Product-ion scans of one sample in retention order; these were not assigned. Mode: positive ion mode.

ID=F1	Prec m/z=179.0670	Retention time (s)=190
# MZ	Height
136.049	999
136.056	978
164.039	599
164.031	535
136.063	464
136.041	457
137.058	435
128.937	428
164.047	392
137.065	378
137.050	342
151.079	293
161.051	293
137.043	285

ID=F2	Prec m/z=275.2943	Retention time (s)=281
# MZ	Height
137.058	999
137.050	900
131.087	859
131.080	850
131.094	595
131.073	561
137.065	487
110.061	446
109.064	429
138.071	405
217.051	396
110.068	388
144.960	388
109.071	371

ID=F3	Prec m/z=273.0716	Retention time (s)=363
# MZ	Height
230.049	999
273.070	751
258.055	412
187.039	349
102.083	238
230.087	206
208.080	185
107.044	180
98.074	169
98.081	169
231.061	169
167.087	164
107.083	159
229.039	159

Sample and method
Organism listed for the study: Fungi
Mass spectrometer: micrOTOF
Preparation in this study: Crude extracts of fungal pure cultures analysed by UPLC-HR-ESI-MS/MS on a micrOTOF instrument.
Method: UPLC-HR-ESI-MS/MS micrOTOF
Setting: root endosphere of plants, Europe
Material: crude extract of pure culture
Data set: Metabolomics-based chemotaxonomy of root endophytic fungi - UPLC-HR-ESI-MS/MS dataset
Tags: Endophytes, Fungi
